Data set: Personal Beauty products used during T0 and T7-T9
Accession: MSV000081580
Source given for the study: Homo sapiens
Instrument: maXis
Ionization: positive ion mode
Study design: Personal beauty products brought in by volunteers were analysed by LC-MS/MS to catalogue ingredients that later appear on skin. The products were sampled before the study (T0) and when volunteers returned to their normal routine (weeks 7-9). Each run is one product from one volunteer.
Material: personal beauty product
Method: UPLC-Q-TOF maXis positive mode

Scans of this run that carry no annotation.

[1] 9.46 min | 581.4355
111.1152	17%
151.0046	15%
158.1373	15%
158.9659	17%
175.9552	12%
184.8894	14%
185.8882	13%
216.9282	18%
231.2014	17%
243.9397	16%
252.9465	17%
258.8137	10%
285.2502	10%
299.2513	18%
323.1293	10%
323.2008	11%
324.3634	15%
338.3456	11%
371.8346	13%
416.7838	12%
466.9180	16%
492.5406	11%
540.4785	14%
566.5045	12%
579.4979	10%
579.6729	12%
579.7159	12%
581.4374	100%

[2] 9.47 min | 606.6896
80.9463	12%
136.0688	13%
146.9380	10%
184.8840	9%
186.1566	10%
190.9007	10%
200.9763	9%
216.9194	9%
243.9350	12%
298.3432	10%
301.1837	10%
318.1244	9%
321.2359	11%
337.1071	9%
339.1653	10%
342.7733	14%
381.1772	11%
395.2188	14%
439.1465	11%
446.0179	13%
460.8636	9%
469.3267	12%
472.8260	11%
530.6927	11%
558.8885	10%
603.4011	9%
604.9760	11%
606.6882	100%

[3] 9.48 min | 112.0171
86.9361	88%
88.0015	100%
100.0116	17%
103.9606	76%
109.0006	90%

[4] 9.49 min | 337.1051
134.0589	48%
191.0740	35%
200.8638	24%
203.0704	40%
254.0515	31%
254.8633	48%
297.1541	44%
316.1316	38%
337.1069	100%

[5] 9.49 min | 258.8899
90.9747	100%
138.1477	23%
166.0669	33%
176.1189	35%
194.1171	36%
234.9073	40%
237.0205	5%
257.1312	49%

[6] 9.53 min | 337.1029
120.9861	46%
135.1198	44%
225.0852	54%
264.8908	27%
292.9369	33%
293.1309	25%
320.2808	25%
335.2128	31%
337.1011	100%

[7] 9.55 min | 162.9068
114.9601	75%
117.9561	86%
124.0958	100%
126.0791	55%
162.9038	67%

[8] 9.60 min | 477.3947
95.0839	12%
142.8989	12%
168.0373	18%
185.1443	11%
216.9203	15%
240.9241	10%
260.8817	16%
264.8235	12%
278.8975	15%
284.2717	11%
295.1023	12%
300.8089	9%
306.8931	36%
307.1867	17%
308.8789	11%
311.1261	14%
352.8036	16%
352.9081	10%
396.7751	14%
397.7736	10%
409.1902	14%
426.1519	10%
430.8927	10%
432.7393	16%
437.2879	13%
457.4064	12%
461.4246	13%
477.3911	100%

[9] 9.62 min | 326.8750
90.9788	47%
156.9947	55%
157.9926	39%
158.9637	100%
176.0056	61%
177.0992	51%
185.1385	37%
190.0121	28%
190.9010	86%
217.8872	32%
220.8670	39%
228.9012	24%
233.8969	18%
244.0224	49%
251.1291	21%
268.2959	55%
279.9039	38%
280.9025	37%
281.8982	49%
284.8211	31%
284.9117	25%
298.9081	21%
302.9153	9%
307.2487	30%

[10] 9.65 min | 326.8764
90.9765	45%
91.9786	38%
108.9901	41%
158.9660	74%
159.9651	27%
190.0256	34%
190.9035	32%
196.1164	30%
216.1151	33%
233.8991	41%
239.2445	42%
251.9233	39%
258.8970	41%
261.8895	71%
263.8980	38%
264.8906	27%
265.2660	18%
279.8992	100%
280.1297	33%
281.8959	50%
282.8447	34%
282.8915	54%
282.9149	20%
284.8062	19%
284.9149	42%
325.1984	22%
325.2306	34%
325.2662	38%

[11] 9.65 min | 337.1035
80.9481	35%
151.0976	23%
168.0350	29%
170.2145	29%
191.8992	9%
197.0027	25%
212.1935	24%
235.8801	18%
235.9717	8%
245.1102	17%
267.0531	21%
273.1136	24%
295.2140	22%
299.1586	29%
311.1356	7%
326.0414	16%
334.9973	8%
335.2192	9%
337.1024	100%

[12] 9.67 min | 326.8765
90.9743	30%
97.1007	43%
129.0609	41%
158.9613	27%
158.9837	13%
159.9678	25%
190.8934	26%
192.8728	38%
198.8544	28%
210.8868	19%
217.8871	19%
223.8611	35%
227.0820	41%
231.8915	42%
233.9047	32%
242.8529	25%
243.8826	26%
245.8892	35%
249.1482	26%
254.7778	22%
258.9005	22%
261.8971	100%
262.8983	36%
263.8896	28%
279.9088	21%
287.9026	22%
302.9117	31%
325.2310	32%

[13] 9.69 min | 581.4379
95.0836	10%
182.8972	6%
184.8868	18%
190.9023	6%
195.1237	6%
203.9693	11%
213.2141	9%
242.9301	7%
243.8450	7%
246.8625	8%
256.9590	7%
279.2021	7%
293.2055	7%
309.2798	6%
311.2127	7%
374.4192	8%
388.8659	9%
409.3698	8%
425.9781	8%
457.3326	7%
469.4088	7%
475.2458	7%
478.7367	6%
481.2672	6%
578.3003	8%
578.6589	6%
579.4004	12%
581.4371	100%

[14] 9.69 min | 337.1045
82.9421	38%
128.1409	27%
152.9900	15%
168.0350	31%
200.9511	29%
208.9107	29%
276.9147	17%
281.1688	22%
293.2123	30%
295.1798	24%
298.1486	16%
326.7561	21%
335.1810	22%
337.1076	100%

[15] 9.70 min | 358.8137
134.0611	61%
154.0936	67%
163.0797	66%
187.0883	27%
188.9091	56%
190.8998	40%
206.9213	38%
216.9196	31%
221.2155	7%
233.0431	44%
300.1807	100%
310.1930	69%
311.0549	43%
312.8245	30%
334.8262	48%
336.1298	11%
337.1329	46%
348.6845	56%
357.1391	48%

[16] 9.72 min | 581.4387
101.0761	46%
158.9636	45%
168.0455	39%
175.9501	39%
177.1044	34%
184.8869	44%
190.9025	39%
208.8936	43%
226.9561	32%
233.0280	35%
286.1612	34%
299.3136	41%
311.1322	38%
323.2226	41%
331.9697	42%
332.9012	38%
365.9929	35%
385.2991	34%
401.9825	32%
412.8446	31%
448.8064	34%
448.9328	32%
537.5529	46%
565.5309	34%
578.2242	39%
578.9080	37%
579.3960	54%
581.4360	100%

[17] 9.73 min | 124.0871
105.9548	4%
124.0869	100%

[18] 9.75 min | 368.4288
87.9775	98%
90.9788	90%
104.0115	88%
142.9441	85%
158.9565	100%
184.8863	47%
185.8564	10%
185.8890	58%
186.2252	62%
189.2242	23%
190.8987	88%
200.0229	55%
200.9461	72%
247.0914	62%
253.8685	70%
254.9022	90%
256.9280	68%
268.9873	63%
326.3369	83%
327.8003	27%
346.1512	92%
366.2488	55%
366.6561	92%

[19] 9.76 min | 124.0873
119.8519	7%
124.0864	100%

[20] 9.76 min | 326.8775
90.9768	99%
158.9636	100%
160.9073	31%
170.0930	24%
170.9783	44%
187.8672	5%
220.8672	30%
226.8577	26%
228.8888	44%
233.8957	71%
237.1066	36%
238.8836	37%
254.7686	29%
257.9069	43%
259.7524	12%
260.3198	14%
261.8915	78%
263.8859	38%
272.9105	40%
279.9016	35%
284.8114	19%

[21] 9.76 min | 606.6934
80.9447	9%
184.8857	10%
195.9693	8%
233.0193	10%
284.8147	9%
284.8416	12%
286.8178	10%
298.3468	10%
317.9339	12%
324.9052	9%
348.8116	10%
353.7859	8%
354.4144	10%
356.0669	13%
380.7477	10%
423.2467	9%
439.8021	8%
439.8354	9%
466.4083	9%
484.6762	9%
530.7401	8%
563.3026	9%
597.3738	9%
603.4141	13%
604.4401	14%
604.5219	10%
604.8898	9%
606.6913	100%

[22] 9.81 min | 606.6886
180.8753	6%
184.8836	6%
226.9493	7%
233.0183	7%
260.0044	6%
265.2428	7%
266.8512	8%
268.9532	8%
277.8347	6%
288.8335	11%
289.3473	10%
298.3421	8%
317.9183	8%
352.3948	7%
354.4129	9%
394.8784	9%
415.1006	10%
421.7779	6%
442.8280	7%
472.9162	7%
519.2636	6%
522.6531	6%
538.8475	10%
602.2205	6%
603.4017	8%
604.4178	13%
604.5450	8%
606.6878	100%

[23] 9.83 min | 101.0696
100.5072	36%
101.0700	100%

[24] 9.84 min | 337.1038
159.0987	48%
166.9800	29%
190.9022	37%
223.0434	22%
236.0784	3%
262.1730	28%
266.2413	26%
269.7790	3%
288.8879	31%
292.2529	30%
335.1207	30%
337.1040	100%

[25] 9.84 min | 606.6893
125.0273	14%
127.0718	13%
216.8989	12%
216.9254	13%
226.9528	13%
280.9752	19%
298.3509	20%
299.3441	16%
300.7939	18%
310.3538	17%
312.2549	12%
337.2859	15%
354.4082	13%
366.8182	13%
371.1524	12%
383.2759	13%
394.7920	12%
402.7954	15%
412.7754	14%
437.2422	13%
439.1797	11%
442.8787	17%
450.2557	15%
451.2687	13%
499.3718	12%
586.9901	15%
603.4442	13%
606.6890	100%

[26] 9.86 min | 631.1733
136.0085	37%
158.0674	42%
212.9065	26%
226.9505	37%
265.1883	37%
304.9146	28%
309.2763	33%
320.8607	26%
344.9785	34%
349.8995	27%
356.0675	32%
357.0608	34%
359.0432	37%
373.0970	36%
374.0884	30%
386.8926	28%
432.7379	32%
446.1273	51%
446.7028	44%
447.1230	26%
498.6971	41%
518.7787	33%
561.3213	29%
591.1691	31%
628.4813	26%
629.4277	29%
629.4926	39%
631.1647	100%

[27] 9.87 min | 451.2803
80.9480	14%
82.9456	26%
90.9727	15%
99.1168	26%
142.9379	23%
158.9658	21%
216.8813	20%
216.9193	24%
229.0872	17%
240.8984	15%
245.9448	19%
256.9619	17%
258.8200	21%
265.1848	16%
268.8459	21%
280.9885	17%
312.1214	20%
343.2155	14%
365.1333	17%
382.7779	19%
392.1971	15%
402.7914	19%
404.7848	26%
405.3449	17%
427.9248	16%
433.3622	22%
449.2039	17%
451.2789	100%

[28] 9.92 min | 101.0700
100.0873	21%
101.0707	100%
101.0902	23%
101.1082	18%

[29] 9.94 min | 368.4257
90.9747	38%
162.9841	27%
165.0822	22%
184.8885	15%
185.8831	23%
203.0336	24%
233.0100	23%
252.8806	14%
253.8711	27%
257.3036	15%
258.9325	12%
277.1401	19%
298.8771	21%
320.8611	17%
326.1459	24%
366.1643	33%
368.4223	100%

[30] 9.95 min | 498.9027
90.0594	14%
90.9862	22%
144.0775	18%
158.9613	25%
226.9490	100%
228.9645	11%
232.1280	14%
234.9686	9%
255.8994	7%
317.8452	14%
360.8507	14%
362.9315	13%
363.9190	15%
386.8622	9%
388.8511	8%
428.7161	20%
428.8478	12%
430.9123	7%
430.9355	12%
432.2386	12%
434.6599	7%
435.7340	14%
437.7823	11%
442.8298	9%
452.3730	18%
454.2396	8%
457.1763	7%
496.8310	7%
